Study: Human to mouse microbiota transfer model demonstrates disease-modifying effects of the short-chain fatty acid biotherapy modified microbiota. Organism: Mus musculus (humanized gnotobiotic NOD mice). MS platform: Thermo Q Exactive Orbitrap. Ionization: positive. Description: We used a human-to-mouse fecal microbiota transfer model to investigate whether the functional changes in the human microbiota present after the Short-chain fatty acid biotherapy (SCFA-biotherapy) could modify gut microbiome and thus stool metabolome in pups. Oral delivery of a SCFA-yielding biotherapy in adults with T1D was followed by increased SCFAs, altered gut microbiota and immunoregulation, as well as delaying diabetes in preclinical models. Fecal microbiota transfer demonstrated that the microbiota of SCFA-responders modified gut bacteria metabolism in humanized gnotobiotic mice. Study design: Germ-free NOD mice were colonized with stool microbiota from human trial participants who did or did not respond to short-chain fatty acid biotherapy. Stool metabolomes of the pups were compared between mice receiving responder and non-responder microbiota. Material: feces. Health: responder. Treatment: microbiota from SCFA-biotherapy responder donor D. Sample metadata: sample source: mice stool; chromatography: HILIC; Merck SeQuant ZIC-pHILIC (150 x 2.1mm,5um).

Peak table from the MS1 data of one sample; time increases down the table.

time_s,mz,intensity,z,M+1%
462,133.102,2.0e6,-,-
462,394.198,1.8e6,-,-
462,227.092,1.6e6,-,-
462,358.149,1.5e6,-,-
462,326.175,1.2e6,-,-
462,419.183,1.1e6,-,-
463,222.077,5.1e6,-,-
463,415.130,4.3e6,-,-
463,270.134,4.3e6,-,-
463,284.112,3.7e6,-,-
463,186.113,3.5e6,-,-
463,228.070,3.4e6,-,-
463,301.104,2.8e6,-,-
463,312.159,2.5e6,-,-
463,200.129,2.5e6,-,-
463,255.087,2.4e6,-,-
463,191.092,2.0e6,-,-
463,195.113,1.7e6,-,-
463,258.124,1.3e6,-,-
463,227.151,1.3e6,-,-
463,266.067,1.2e6,-,-
463,217.072,1.2e6,-,-
464,255.134,5.7e6,-,-
464,216.124,5.4e6,-,-
464,248.093,4.3e6,-,-
464,284.126,3.2e6,-,-
464,230.139,2.9e6,-,-
464,156.066,2.8e6,-,-
464,269.067,2.4e6,-,-
464,101.060,1.7e6,-,-
464,381.166,1.7e6,-,-
464,518.262,1.4e6,-,-
464,299.160,1.3e6,-,-
464,181.087,1.3e6,-,-
464,179.071,1.2e6,-,-
465,658.198,4.6e6,-,-
465,142.098,4.4e6,-,-
465,332.185,3.2e6,-,-
465,331.150,2.3e6,-,-
465,264.109,2.0e6,-,-
465,276.108,2.0e6,-,-
465,306.156,1.8e6,-,-
465,295.080,1.7e6,-,-
465,408.311,1.4e6,-,-
466,506.279,3.4e6,-,-
466,248.150,2.3e6,-,-
466,364.223,2.0e6,-,-
466,398.144,2.0e6,-,-
466,385.213,1.9e6,-,-
466,299.173,1.7e6,-,-
466,162.055,1.6e6,-,-
466,371.192,1.5e6,-,-
466,173.081,1.5e6,-,-
466,329.171,1.3e6,-,-
466,213.076,1.2e6,-,-
466,99.044,1.2e6,-,-
467,369.178,2.1e6,-,-
467,149.071,1.4e6,-,-
467,153.055,1.4e6,-,-
467,278.114,1.4e6,-,-
468,223.108,5.2e6,-,-
468,214.119,2.6e6,-,-
468,287.056,2.5e6,-,-
468,241.128,1.5e6,-,-
468,147.077,1.3e6,-,-
468,659.202,1.3e6,-,-
468,125.071,1.1e6,-,-
469,288.144,4.3e6,-,-
469,231.134,4.0e6,-,-
469,339.107,3.2e6,-,-
469,365.143,2.4e6,-,-
469,345.112,2.2e6,-,-
469,368.147,2.0e6,-,-
469,138.055,1.6e6,-,-
469,255.107,1.3e6,-,-
469,261.097,1.3e6,-,-
469,160.134,1.2e6,-,-
470,266.102,5.3e6,-,-
470,252.086,5.0e6,-,-
470,184.097,4.1e6,-,-
470,493.141,2.9e6,-,-
470,356.134,1.6e6,-,-
470,359.181,1.6e6,-,-
470,405.166,1.5e6,-,-
470,387.188,1.4e6,-,-
470,320.125,1.4e6,-,-
470,208.061,1.2e6,-,-
470,166.087,5.4e6,-,-
470,239.103,3.6e6,-,-
470,316.190,3.2e6,-,-
470,290.103,2.9e6,-,-
470,322.128,2.4e6,-,-
470,282.147,1.5e6,-,-
470,120.045,1.2e6,-,-
471,226.072,5.5e6,-,-
471,234.088,3.3e6,-,-
471,260.092,2.8e6,-,-
471,355.150,1.6e6,-,-
471,332.134,1.4e6,-,-
472,190.144,4.7e6,-,-
472,300.143,4.3e6,-,-
472,298.128,3.6e6,-,-
472,214.071,2.9e6,-,-
472,333.158,2.9e6,-,-
472,451.164,2.3e6,-,-
472,349.140,1.6e6,-,-
473,628.187,1.9e6,-,-
473,125.036,1.4e6,-,-
473,327.103,1.2e6,-,-
473,204.078,1.2e6,-,-
473,182.049,1.1e6,-,-
474,180.102,1.9e6,-,-
474,230.159,1.4e6,-,-
475,294.133,4.3e6,-,-
475,190.087,2.2e6,-,-
475,397.113,1.8e6,-,-
475,414.140,1.5e6,-,-
475,210.088,1.5e6,-,-
475,341.135,1.1e6,-,-
476,238.144,4.7e6,-,-
476,198.088,4.1e6,-,-
476,213.107,3.3e6,-,-
476,120.056,2.5e6,-,-
476,267.098,1.9e6,-,-
476,235.060,1.5e6,-,-
476,184.109,1.4e6,-,-
476,166.050,1.3e6,-,-
476,196.061,1.2e6,-,-
476,195.076,1.2e6,-,-
477,173.093,3.0e6,-,-
477,124.024,2.9e6,-,-
477,124.052,2.4e6,-,-
477,455.117,1.4e6,-,-
477,124.057,1.3e6,-,-
477,154.098,1.2e6,-,-
477,297.109,1.1e6,-,-
478,128.071,4.6e6,-,-
478,328.138,2.9e6,-,-
478,399.187,2.1e6,-,-
478,322.213,1.9e6,-,-
478,311.124,1.9e6,-,-
479,194.118,3.8e6,-,-
479,293.064,3.5e6,-,-
479,269.162,3.2e6,-,-
479,233.103,2.7e6,-,-
479,159.077,1.9e6,-,-
479,268.155,1.7e6,-,-
479,96.044,1.2e6,-,-
479,234.043,1.2e6,-,-
479,141.066,1.2e6,-,-
479,380.181,1.1e6,-,-
480,556.156,3.4e6,1,25
480,301.086,2.9e6,-,-
480,245.101,2.4e6,-,-
480,220.109,1.7e6,-,-
480,302.123,1.6e6,-,-
480,280.140,1.4e6,-,-
480,294.119,1.3e6,-,-
480,403.185,1.2e6,-,-
480,224.059,5.4e6,-,-
480,264.099,1.7e6,-,-
480,148.097,1.4e6,-,-
480,326.160,1.2e6,-,-
480,310.143,1.2e6,-,-
481,265.117,4.8e6,-,-
481,318.097,4.6e6,-,-
481,237.087,4.3e6,-,-
481,210.077,4.3e6,-,-
481,115.050,4.0e6,-,-
481,315.154,3.1e6,-,-
481,192.095,2.4e6,-,-
481,192.052,1.9e6,-,-
481,217.071,1.8e6,-,-
481,290.172,1.7e6,-,-
481,124.022,1.7e6,-,-
481,484.122,1.6e6,-,-
481,324.142,1.6e6,-,-
481,130.087,1.6e6,-,-
481,118.065,1.5e6,-,-
481,315.099,1.2e6,-,-
481,209.103,1.2e6,-,-
481,324.107,1.1e6,-,-
482,383.123,1.5e6,-,-
482,342.118,1.5e6,-,-
482,330.118,1.3e6,-,-
482,268.104,1.3e6,-,-
482,191.111,1.2e6,-,-
482,331.104,1.1e6,-,-
483,192.048,2.7e6,-,-
483,282.109,1.7e6,-,-
483,334.129,1.6e6,-,-
483,360.192,1.4e6,-,-
483,219.106,1.1e6,-,-
484,169.076,2.4e6,-,-
484,192.081,1.8e6,-,-
484,307.202,1.1e6,-,-
484,326.142,1.1e6,-,-
484,432.150,1.1e6,-,-
485,140.071,3.1e6,-,-
485,405.106,3.1e6,-,-
485,440.143,2.7e6,-,-
485,211.119,2.0e6,-,-
485,154.061,1.9e6,-,-
485,217.108,1.1e6,-,-
485,319.100,1.1e6,-,-
486,330.101,5.9e6,-,-
486,290.137,2.2e6,-,-
486,209.093,2.1e6,-,-
486,132.045,1.7e6,-,-
487,239.139,5.9e6,1,22
487,295.165,5.2e6,1,22
487,128.049,4.9e6,-,-
487,298.147,2.5e6,-,-
487,248.103,2.3e6,-,-
488,343.163,3.0e6,-,-
488,366.178,2.8e6,-,-
488,221.094,2.2e6,-,-
488,236.128,1.7e6,-,-
488,286.177,1.6e6,-,-
488,254.124,1.4e6,-,-
488,247.109,1.2e6,-,-
489,377.171,5.8e6,1,31
489,228.135,3.0e6,-,-
489,164.107,2.6e6,-,-
489,408.214,1.8e6,-,-
489,400.186,1.2e6,-,-
490,578.330,1.7e6,-,-
490,186.113,1.7e6,-,-
490,113.035,1.6e6,-,-
490,312.157,1.2e6,-,-
490,306.155,1.2e6,-,-
490,361.285,1.1e6,-,-
490,228.123,5.7e6,-,-
490,257.102,2.1e6,-,-
490,150.055,1.9e6,-,-
490,381.166,1.4e6,-,-
490,314.140,1.2e6,-,-
491,204.087,6.1e6,-,-
491,168.066,4.6e6,-,-
491,232.155,3.0e6,-,-
491,280.130,1.3e6,-,-
492,259.075,4.4e6,-,-
492,228.098,4.4e6,-,-
492,269.149,3.9e6,-,-
492,304.165,3.0e6,-,-
492,321.144,2.3e6,-,-
492,346.177,2.1e6,-,-
492,260.078,1.7e6,-,-
492,187.072,1.7e6,-,-
492,167.082,1.5e6,-,-
492,423.176,1.3e6,-,-
492,388.160,1.2e6,-,-
493,243.107,1.3e6,-,-
493,466.193,1.2e6,-,-
494,383.181,1.5e6,-,-
494,701.494,1.1e6,-,-
495,241.118,5.7e6,-,-
495,313.119,3.8e6,-,-
495,254.114,2.2e6,-,-
495,302.137,2.1e6,-,-
495,453.198,1.7e6,-,-
495,159.066,1.4e6,-,-
495,168.102,1.2e6,-,-
495,404.183,1.1e6,-,-
496,115.087,5.7e6,-,-
496,252.109,4.8e6,-,-
496,228.107,4.6e6,-,-
496,224.140,4.3e6,-,-
496,351.155,1.9e6,-,-
496,387.187,1.5e6,-,-
496,368.134,1.5e6,-,-
496,245.123,1.3e6,-,-
496,409.167,1.2e6,-,-
496,189.076,1.2e6,-,-
496,402.152,1.1e6,-,-
496,151.039,1.1e6,-,-
496,274.092,1.1e6,-,-
498,322.177,4.0e6,-,-
498,287.070,2.9e6,-,-
498,373.234,1.5e6,-,-
498,330.118,1.3e6,-,-
498,199.080,1.2e6,-,-
498,132.084,1.1e6,-,-
498,358.150,1.1e6,-,-
498,178.062,1.1e6,-,-
499,306.119,2.0e6,-,-
499,264.146,1.5e6,-,-
500,163.097,1.8e6,-,-
500,218.093,1.6e6,-,-
500,204.066,1.2e6,-,-
500,200.103,2.8e6,-,-
500,354.215,1.8e6,-,-
500,151.062,1.8e6,-,-
500,380.193,1.5e6,-,-
500,220.097,1.4e6,-,-
500,246.113,1.2e6,-,-
501,352.199,5.6e6,1,22
501,182.118,3.2e6,-,-
501,222.098,1.5e6,-,-
501,286.129,1.5e6,-,-
501,273.109,1.3e6,-,-
502,246.134,5.6e6,-,-
502,282.133,3.9e6,-,-
502,217.119,3.8e6,-,-
502,370.149,2.7e6,-,-
502,283.104,1.9e6,-,-
503,178.107,3.3e6,-,-
503,226.083,3.3e6,-,-
503,187.061,1.7e6,-,-
503,291.156,1.5e6,-,-
503,229.069,1.1e6,-,-
503,319.202,1.1e6,-,-
504,203.090,4.4e6,-,-
504,311.103,3.8e6,-,-
504,263.139,1.7e6,-,-
504,261.145,1.5e6,-,-
504,313.154,1.4e6,-,-
504,598.178,1.2e6,-,-
505,410.193,1.1e6,-,-
506,319.150,1.6e6,-,-
507,316.153,2.6e6,-,-
507,463.124,1.7e6,-,-
507,243.098,1.5e6,-,-
508,152.035,2.4e6,-,-
508,154.050,1.4e6,-,-
509,260.161,5.4e6,-,-
509,287.161,2.2e6,-,-
509,264.087,1.6e6,-,-
509,205.127,1.3e6,-,-
510,243.087,5.9e6,-,-
510,169.061,2.2e6,-,-
510,324.108,1.3e6,-,-
510,256.065,1.2e6,-,-
510,143.071,1.1e6,-,-
510,154.087,1.1e6,-,-
510,209.129,1.6e6,-,-
510,304.097,1.5e6,-,-
510,252.098,1.4e6,-,-
510,157.086,1.3e6,-,-
510,129.055,1.2e6,-,-
511,292.118,3.3e6,-,-
511,238.083,2.1e6,-,-
511,335.124,1.5e6,-,-
512,283.088,2.6e6,2,39
513,166.050,1.7e6,-,-
513,330.155,1.5e6,-,-
513,565.167,1.4e6,-,-
513,342.171,1.3e6,-,-
513,371.146,1.3e6,-,-
514,341.134,1.6e6,-,-
514,205.098,1.6e6,-,-
514,396.177,1.2e6,-,-
516,268.130,3.2e6,-,-
516,286.105,3.2e6,-,-
516,276.145,2.9e6,-,-
516,231.134,2.8e6,-,-
517,250.094,3.2e6,-,-
517,373.174,1.6e6,-,-
517,118.086,1.1e6,-,-
518,170.093,4.0e6,-,-
518,232.108,2.0e6,-,-
518,255.098,1.5e6,-,-
519,246.145,3.9e6,-,-
519,301.139,2.7e6,-,-
519,338.184,2.6e6,-,-
519,289.118,2.6e6,-,-
519,444.210,1.4e6,-,-
519,309.109,1.4e6,-,-
519,201.124,1.3e6,-,-
519,308.161,1.1e6,-,-
519,145.061,1.1e6,-,-
519,352.160,1.2e6,-,-
519,359.160,1.1e6,-,-
520,324.158,4.7e6,-,-
520,267.041,1.6e6,-,-
520,399.187,1.5e6,-,-
520,441.188,1.2e6,-,-
520,143.082,1.2e6,-,-
520,416.155,1.2e6,-,-
520,317.135,1.2e6,-,-
520,127.059,1.1e6,-,-
521,284.149,5.0e6,-,-
521,221.122,4.4e6,-,-
521,164.092,3.9e6,-,-
521,268.105,3.0e6,-,-
521,300.107,2.2e6,-,-
521,218.049,2.0e6,-,-
521,266.187,1.4e6,-,-
521,383.146,1.2e6,-,-
521,329.171,1.1e6,-,-
522,272.125,5.7e6,-,-
522,220.082,1.6e6,-,-
522,246.063,1.4e6,-,-
523,334.177,1.2e6,-,-
523,283.165,1.1e6,-,-
524,289.093,2.6e6,-,-
524,197.065,2.0e6,-,-
524,216.098,1.7e6,-,-
524,362.180,1.6e6,-,-
525,202.108,5.1e6,-,-
